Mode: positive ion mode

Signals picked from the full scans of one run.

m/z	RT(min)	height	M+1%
115.963	4.88	1.3e1	-
915.116	4.88	9.1e0	-
414.073	4.89	3.1e1	-
596.157	4.90	1.7e1	-
182.988	4.90	1.1e1	-
693.146	4.90	8.1e0	-
677.180	4.91	2.3e1	-
143.956	4.92	1.4e1	-
112.016	4.93	2.2e1	-
321.062	4.94	2.0e1	-
114.973	4.94	1.4e1	-
111.519	4.94	8.1e0	-
208.942	4.94	7.1e0	-
207.065	4.95	3.1e1	-
110.019	4.95	1.5e1	-
169.979	4.96	1.5e1	-
581.151	4.96	3.4e1	-
231.063	4.96	6.1e0	-
495.133	4.97	3.2e1	-
159.969	4.98	1.9e1	-
111.989	4.98	1.2e1	-
548.046	4.98	1.0e1	-
787.208	4.98	8.1e0	-
171.992	4.99	1.5e1	-
831.223	4.99	8.1e0	-
690.208	5.00	1.6e1	-
757.179	5.00	1.1e1	-
149.957	5.00	7.3e0	-
424.121	5.01	7.1e0	-
510.234	5.02	4.2e1	-
102.032	5.02	5.1e0	-
331.080	5.03	3.2e1	-
733.138	5.03	1.6e1	-
115.963	5.03	1.3e1	-
494.132	5.03	9.1e0	-
539.174	5.04	1.4e1	-
130.003	5.04	1.0e1	-
159.964	5.06	1.2e1	-
131.083	5.06	8.1e0	-
145.934	5.07	1.5e1	-
511.114	5.07	7.5e0	-
111.986	5.08	1.9e1	-
131.967	5.08	5.1e0	-
102.011	5.10	8.1e0	-
351.072	5.11	3.0e1	-
130.006	5.11	1.1e1	-
195.069	5.11	4.1e0	-
159.959	5.12	1.6e1	-
318.040	5.13	2.1e1	-
838.734	5.13	1.4e1	-
258.898	5.13	6.1e0	-
241.885	5.14	1.2e1	-
143.960	5.15	1.1e1	-
802.216	5.16	3.6e1	-
154.993	5.17	1.3e1	-
158.009	5.17	1.3e1	-
601.174	5.18	2.5e1	-
117.933	5.18	7.1e0	-
639.200	5.18	3.9e1	-
110.017	5.18	1.9e1	-
656.198	5.18	1.6e1	-
655.187	5.19	1.6e1	-
156.969	5.19	1.4e1	-
172.000	5.19	7.1e0	-
115.963	5.20	1.7e1	-
236.167	5.20	6.1e0	-
158.002	5.21	2.2e1	-
191.143	5.22	4.1e1	-
509.146	5.22	1.7e1	-
143.042	5.22	5.1e0	-
769.159	5.23	4.2e1	-
123.043	5.23	1.4e1	-
550.247	5.23	2.1e1	-
892.191	5.24	2.3e1	-
169.983	5.25	1.5e1	-
111.982	5.26	2.1e1	-
773.192	5.26	9.1e0	-
862.851	5.26	5.1e0	-
112.960	5.27	1.1e1	-
844.159	5.27	1.1e1	-
837.242	5.27	6.4e0	-
590.079	5.28	2.9e1	-
631.118	5.28	1.8e1	-
1041.187	5.29	3.3e1	-
526.127	5.29	1.5e1	-
757.193	5.29	3.6e1	-
1532.294	5.29	3.1e1	-
876.146	5.29	8.6e0	-
689.205	5.30	1.9e1	-
169.974	5.30	1.5e1	-
498.216	5.30	8.4e0	-
1515.325	5.30	8.1e0	-
606.053	5.30	7.1e0	-
709.097	5.30	6.1e0	-
633.083	5.31	4.3e1	-
112.949	5.32	5.4e0	-
416.262	5.33	2.1e1	-
114.975	5.33	1.4e1	-
801.211	5.33	1.3e1	-
351.072	5.34	3.7e1	-
846.204	5.34	2.2e1	-
393.194	5.34	3.0e1	-
402.252	5.34	1.6e1	-
209.150	5.34	1.5e1	-
195.139	5.35	1.7e1	-
307.092	5.35	7.9e0	-
184.981	5.36	9.1e0	-
155.974	5.37	4.1e0	-
182.982	5.39	1.5e1	-
112.519	5.39	5.1e0	-
145.936	5.40	1.3e1	-
140.994	5.40	5.1e0	-
141.964	5.40	4.3e1	-
130.000	5.40	6.0e0	-
520.224	5.41	2.4e1	-
209.080	5.41	9.1e0	-
117.967	5.41	6.3e0	-
171.994	5.42	1.4e1	-
130.007	5.42	9.0e0	-
129.952	5.42	5.5e0	-
145.926	5.43	1.4e1	-
115.964	5.44	2.4e1	-
241.887	5.44	5.1e0	-
303.896	5.45	8.1e0	-
491.125	5.46	2.9e1	-
258.885	5.46	9.1e0	-
114.969	5.46	9.1e0	-
110.020	5.47	1.9e1	-
208.941	5.48	6.1e0	-
112.959	5.49	1.2e1	-
112.517	5.49	4.1e0	-
588.097	5.50	9.1e0	-
741.206	5.50	1.6e1	-
479.117	5.50	1.5e1	-
182.977	5.50	1.4e1	-
141.958	5.51	3.6e1	-
736.218	5.53	1.7e1	-
517.173	5.53	1.2e1	-
147.972	5.53	4.1e0	-
111.986	5.55	1.7e1	-
100.510	5.55	1.5e1	-
111.521	5.55	5.9e0	-
557.163	5.56	3.1e1	-
114.972	5.56	1.1e1	-
117.966	5.56	5.1e0	-
208.959	5.56	3.0e0	-
787.218	5.57	5.1e0	-
154.994	5.58	1.4e1	-
112.963	5.58	1.0e1	-
171.998	5.60	1.4e1	-
176.973	5.60	7.8e0	-
169.980	5.61	1.4e1	-
102.027	5.61	1.0e1	-
111.519	5.61	8.1e0	-
223.989	5.61	3.0e0	-
115.965	5.62	1.4e1	-
182.981	5.62	1.3e1	-
112.017	5.63	2.7e1	-
158.003	5.64	2.0e1	-
111.981	5.66	1.8e1	-
551.140	5.67	1.1e1	-
145.932	5.68	1.4e1	-
100.013	5.68	6.1e0	-
741.204	5.71	3.5e1	-
154.991	5.71	2.4e1	-
143.047	5.71	1.1e1	-
493.127	5.72	3.7e1	-
158.007	5.72	2.0e1	-
580.130	5.72	1.6e1	-
774.261	5.72	4.3e0	-
579.137	5.72	4.3e1	-
755.190	5.72	1.0e1	-
202.954	5.73	3.0e0	-
125.991	5.74	4.1e0	-
182.975	5.76	1.6e1	-
115.968	5.76	1.5e1	-
213.147	5.77	1.9e1	-
331.084	5.78	3.7e1	-
493.142	5.78	2.3e1	-
114.968	5.78	1.4e1	-
149.955	5.78	9.1e0	-
176.971	5.78	8.1e0	-
159.966	5.79	1.9e1	-
113.016	5.80	5.1e0	-
303.883	5.81	1.0e1	-
117.959	5.81	8.1e0	-
130.010	5.82	7.1e0	-
219.102	5.83	2.9e1	-
145.933	5.83	1.3e1	-
111.522	5.83	9.8e0	-
832.224	5.83	5.1e0	-
110.016	5.83	2.0e1	-
100.506	5.83	1.2e1	-
227.029	5.84	3.3e1	-
115.967	5.84	1.4e1	-
149.951	5.84	9.1e0	-
139.985	5.85	1.3e1	-
117.936	5.85	5.4e0	-
165.980	5.88	7.5e0	-
121.031	5.89	2.0e1	-
100.511	5.90	1.9e1	-
130.013	5.90	9.1e0	-
461.210	5.90	8.1e0	-
689.207	5.93	3.1e1	-
143.958	5.94	1.0e1	-
1123.196	5.94	7.1e0	-
687.198	5.97	2.6e1	-
169.977	5.97	2.2e1	-
110.020	5.97	1.6e1	-
169.981	5.98	2.1e1	-
117.940	5.98	1.0e1	-
115.961	6.03	1.3e1	-
775.203	6.05	2.8e1	-
233.081	6.05	6.1e0	-
673.211	6.06	6.1e0	-
127.970	6.06	5.1e0	-
761.184	6.08	2.2e1	-
159.965	6.09	1.8e1	-
115.967	6.09	1.4e1	-
971.344	6.09	4.1e0	-
126.960	6.10	7.1e0	-
199.990	6.11	6.1e0	-
527.153	6.11	1.6e1	-
130.011	6.11	1.0e1	-
113.011	6.11	9.1e0	-
111.986	6.12	1.7e1	-
241.887	6.12	1.3e1	-
117.960	6.13	8.9e0	-
110.019	6.14	2.6e1	-
145.923	6.14	7.5e0	-
114.975	6.17	1.2e1	-
112.520	6.18	6.1e0	-
158.005	6.20	1.9e1	-
156.970	6.20	1.8e1	-
113.009	6.21	7.2e0	-
447.219	6.21	6.1e0	-
111.983	6.25	2.2e1	-
138.979	6.25	6.4e0	-
112.016	6.26	3.8e1	-
117.938	6.27	1.1e1	-
144.991	6.27	6.1e0	-
690.216	6.28	2.7e1	-
110.017	6.28	2.4e1	-
179.145	6.30	2.3e1	-
169.977	6.31	2.1e1	-
171.994	6.31	2.0e1	-
137.993	6.31	4.1e0	-
283.243	6.32	5.2e0	-
896.279	6.33	6.2e0	-
223.989	6.33	4.2e0	-
111.521	6.34	1.0e1	-
442.258	6.36	2.2e1	-
479.147	6.36	1.5e1	-
182.984	6.36	1.5e1	-
478.155	6.37	3.1e1	-
115.966	6.38	1.8e1	-
760.224	6.38	1.6e1	-
177.056	6.38	2.7e1	-
832.141	6.39	2.2e1	-
879.164	6.39	1.3e1	-
117.933	6.39	9.1e0	-
109.028	6.39	4.1e0	-
810.265	6.40	2.1e1	-
418.073	6.40	1.4e1	-
806.198	6.40	1.2e1	-
417.073	6.41	1.4e1	-
169.977	6.44	2.4e1	-
154.990	6.45	2.0e1	-
730.210	6.45	1.4e1	-
130.008	6.45	1.0e1	-
166.089	6.46	1.8e1	-
171.992	6.46	1.6e1	-
100.510	6.47	1.3e1	-
158.000	6.48	1.7e1	-
182.985	6.49	1.5e1	-
149.956	6.49	1.2e1	-
143.042	6.49	5.1e0	-
258.891	6.49	6.1e0	-
111.986	6.50	2.6e1	-
113.017	6.50	6.3e0	-
100.013	6.50	6.1e0	-
145.928	6.52	1.0e1	-
102.009	6.53	6.1e0	-
182.977	6.54	1.4e1	-
112.960	6.54	1.0e1	-
129.955	6.54	5.1e0	-
154.995	6.55	2.2e1	-
111.519	6.55	9.1e0	-
176.970	6.55	8.1e0	-
110.019	6.55	2.7e1	-
171.144	6.56	3.0e0	-
169.981	6.58	2.1e1	-
100.510	6.58	1.8e1	-
114.968	6.58	1.6e1	-
199.993	6.60	7.1e0	-
111.984	6.60	2.1e1	-
156.970	6.61	1.9e1	-
801.276	6.62	1.4e1	-
130.005	6.62	8.1e0	-
110.021	6.63	2.2e1	-
236.938	6.64	1.3e1	-
112.966	6.64	1.2e1	-
142.964	6.64	6.1e0	-
114.974	6.65	1.6e1	-
125.974	6.65	5.1e0	-
102.013	6.66	8.7e0	-
145.930	6.67	1.4e1	-
110.017	6.68	2.1e1	-
171.998	6.68	1.6e1	-
184.980	6.69	1.7e1	-
141.959	6.71	4.3e1	-
143.958	6.71	1.5e1	-
160.965	6.71	3.0e0	-
112.017	6.71	3.5e1	-
111.513	6.72	7.1e0	-
158.002	6.73	2.0e1	-
258.887	6.73	1.1e1	-
112.963	6.74	1.1e1	-
115.958	6.74	9.6e0	-
331.072	6.76	5.9e0	-
100.508	6.77	1.9e1	-
111.522	6.77	1.2e1	-
176.970	6.78	9.1e0	-
100.012	6.78	4.1e0	-
145.929	6.80	1.6e1	-
112.956	6.80	1.4e1	-
802.288	6.80	3.0e0	-
154.993	6.82	2.2e1	-
126.954	6.84	7.1e0	-
131.976	6.84	5.1e0	-
115.967	6.86	2.5e1	-
145.936	6.86	1.7e1	-
110.518	6.86	4.1e0	-
102.088	6.86	4.1e0	-
102.014	6.87	1.2e1	-
112.018	6.87	3.0e1	-
159.966	6.90	1.8e1	-
141.960	6.92	4.3e1	-
111.986	6.92	2.5e1	-
863.190	6.92	6.1e0	-
131.966	6.92	4.1e0	-
771.201	6.92	3.0e0	-
184.973	6.94	1.4e1	-
140.956	6.94	5.1e0	-
158.009	6.95	1.8e1	-
371.211	6.95	5.1e0	-
130.005	6.96	1.3e1	-
509.157	6.97	4.1e0	-
631.166	6.98	1.1e1	-
147.978	6.98	4.1e0	-
274.859	6.98	4.1e0	-
158.000	6.98	2.1e1	-
497.148	7.00	4.1e1	-
169.977	7.00	2.3e1	-
154.995	7.00	1.5e1	-
100.016	7.00	5.1e0	-
112.515	7.01	9.1e0	-
154.985	7.02	1.9e1	-
117.961	7.02	7.1e0	-
171.992	7.03	2.0e1	-
236.944	7.04	1.1e1	-
140.953	7.04	6.3e0	-
112.019	7.04	2.8e1	-
182.990	7.04	1.0e1	-
839.258	7.04	9.1e0	-
142.965	7.04	6.1e0	-
330.065	7.05	2.3e1	-
144.979	7.05	9.1e0	-
141.003	7.05	9.1e0	-
111.517	7.05	8.1e0	-
102.017	7.05	6.5e0	-
234.021	7.05	6.1e0	-
137.971	7.05	3.0e0	-
139.987	7.06	1.8e1	-
140.994	7.07	1.0e1	-
100.509	7.08	1.9e1	-
156.972	7.09	1.3e1	-
113.018	7.09	6.1e0	-
114.970	7.11	1.2e1	-
329.071	7.11	9.7e0	-
201.016	7.11	4.1e0	-
171.996	7.12	2.0e1	-
257.194	7.14	4.2e1	-
213.151	7.14	3.8e1	-
681.427	7.14	3.7e1	-
346.262	7.14	3.1e1	-
177.131	7.14	2.7e1	-
621.433	7.14	2.6e1	-
143.960	7.14	1.2e1	-
258.202	7.14	8.1e0	-
235.170	7.15	3.6e1	-
133.102	7.15	2.1e1	-
107.080	7.15	1.0e1	-
194.581	7.15	7.1e0	-
159.118	7.15	2.8e1	-
382.149	7.15	2.2e1	-
424.163	7.15	1.7e1	-
603.425	7.15	1.6e1	-
167.141	7.15	1.4e1	-
374.287	7.16	2.9e1	-
